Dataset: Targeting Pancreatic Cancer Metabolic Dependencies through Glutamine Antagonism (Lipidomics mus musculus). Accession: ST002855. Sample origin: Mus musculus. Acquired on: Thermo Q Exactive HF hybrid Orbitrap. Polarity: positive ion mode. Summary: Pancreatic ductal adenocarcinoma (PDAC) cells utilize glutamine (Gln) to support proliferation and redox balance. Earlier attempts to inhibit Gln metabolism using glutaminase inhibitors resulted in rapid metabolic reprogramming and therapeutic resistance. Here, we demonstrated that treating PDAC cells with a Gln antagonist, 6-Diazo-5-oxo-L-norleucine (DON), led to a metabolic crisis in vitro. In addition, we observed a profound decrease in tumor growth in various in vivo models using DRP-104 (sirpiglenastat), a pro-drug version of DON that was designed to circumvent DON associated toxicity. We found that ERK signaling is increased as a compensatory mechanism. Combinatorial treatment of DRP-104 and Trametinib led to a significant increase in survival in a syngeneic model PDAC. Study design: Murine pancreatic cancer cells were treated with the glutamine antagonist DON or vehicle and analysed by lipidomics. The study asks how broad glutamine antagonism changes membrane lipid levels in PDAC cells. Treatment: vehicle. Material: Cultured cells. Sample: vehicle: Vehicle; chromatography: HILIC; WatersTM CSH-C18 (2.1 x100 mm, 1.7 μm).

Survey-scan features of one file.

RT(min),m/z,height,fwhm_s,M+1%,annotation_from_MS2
4.47,439.3396,1.3e6,6,26,
4.47,417.3576,4.0e5,6,23,
4.50,388.3938,1.4e6,7,29,
4.50,352.3211,4.6e5,7,24,
4.62,350.3031,5.7e6,7,33,
4.62,677.6175,1.8e6,7,43,
4.62,386.3741,5.9e5,7,21,
4.62,655.6356,2.9e5,5,38,
4.80,655.5857,4.9e5,7,45,
4.87,362.3419,8.5e5,7,25,
4.87,537.8794,2.6e5,9,17,
4.93,365.3026,7.9e6,7,23,
4.93,707.6166,2.9e5,7,45,
4.98,397.3789,5.9e5,7,28,
4.98,425.3738,3.4e5,7,29,
4.98,483.4270,2.9e5,7,29,
5.31,391.2845,2.9e6,7,27,
5.31,413.2665,9.8e5,7,25,
5.31,449.3379,4.5e5,7,28,
5.39,537.8794,6.7e5,4,-,
5.44,371.3155,7.8e7,7,26,C22H43O4+
5.44,393.2973,1.9e7,7,25,
5.44,763.6060,7.4e6,7,49,
5.44,388.3420,3.5e6,7,29,
5.44,429.3687,1.8e6,7,27,C24H49N2O4+
5.44,458.4203,1.6e6,7,33,
5.44,416.3733,1.1e6,7,21,
5.44,409.2713,8.1e5,7,28,
5.44,430.3891,7.1e5,7,20,
5.44,472.4361,6.5e5,7,33,
5.44,401.3412,5.9e5,6,42,
5.44,758.6507,5.6e5,6,39,
5.44,444.4046,4.0e5,7,24,
5.44,793.6318,3.2e5,7,38,
5.49,458.4719,7.1e5,7,36,
5.54,353.3026,2.5e5,7,19,
5.71,354.3368,7.3e5,7,23,
5.73,441.3555,1.2e6,7,27,
5.73,419.3734,3.6e5,7,30,
5.75,360.3238,2.6e5,7,23,
5.75,396.3952,2.4e5,7,23,
5.95,449.2660,2.5e5,7,26,
6.02,364.3574,8.7e5,7,26,
6.15,356.3524,3.6e5,7,25,
6.17,425.3781,4.8e5,7,35,
6.17,460.4152,4.1e5,7,34,
6.17,501.4418,3.7e5,7,36,
6.39,367.3184,2.2e6,7,23,
6.59,453.4052,3.2e5,7,27,
6.59,511.4587,2.6e5,7,35,
6.61,360.3238,1.0e6,8,24,
6.96,676.4922,5.2e5,10,40,
7.22,702.5076,8.0e5,8,43,
7.70,366.3730,1.8e6,7,27,
7.94,477.2970,2.6e5,7,28,
7.97,537.8791,3.9e5,5,18,
8.10,537.8792,4.3e5,5,17,
8.38,876.5602,3.0e5,7,52,
8.45,852.5602,3.4e5,9,49,
8.45,575.5035,2.5e5,9,40,
8.60,675.5441,9.6e5,8,41,
8.62,902.5759,5.0e5,9,52,
8.62,907.5311,2.6e5,9,55,
8.75,678.5073,3.3e6,8,39,PC 28:0; C36H72NO8P [M+H]+
8.75,700.4890,3.4e5,8,39,
8.97,701.5599,1.8e6,8,43,SM 34:2;O2; C39H77N2O6P [M+H]+
8.97,723.5413,4.4e5,8,44,
9.08,704.5228,7.7e6,9,43,PC 30:1; C38H74NO8P [M+H]+
9.08,726.5043,1.0e6,9,41,
9.23,754.5387,4.8e5,8,47,
9.41,730.5385,7.8e6,8,47,PC 32:2; C40H76NO8P [M+H]+
9.41,752.5199,1.0e6,8,40,
9.56,780.5541,8.0e5,8,47,
9.82,871.5701,2.9e5,12,57,
9.91,689.5599,4.5e5,8,43,
10.06,692.5234,3.7e5,9,41,
10.08,756.5545,5.6e5,17,47,
10.08,704.5233,3.9e5,10,42,
10.21,738.5076,3.1e5,8,43,
10.30,664.5285,6.8e5,9,39,
10.43,718.5389,9.0e5,10,46,
10.49,836.5443,3.1e5,9,-,
10.67,859.5312,2.9e5,13,52,
10.69,690.5439,8.6e5,23,44,
10.69,854.5760,4.1e5,10,51,
10.69,577.5193,3.6e5,10,39,
10.78,744.5543,7.4e5,10,48,
10.84,740.5593,2.6e5,10,50,
10.95,904.5910,9.2e5,8,57,
10.95,880.5913,7.4e5,13,52,
10.95,603.5349,5.1e5,10,42,
10.95,909.5464,4.8e5,8,52,
10.95,627.5351,4.1e5,8,50,
10.95,863.5646,2.5e5,14,53,
10.95,887.5659,2.4e5,8,52,
10.97,716.5592,5.9e5,10,43,
10.97,885.5465,4.1e5,16,54,
11.01,756.5542,2.7e5,10,43,
11.04,762.5283,8.1e5,12,46,
11.14,788.5440,3.8e5,16,51,
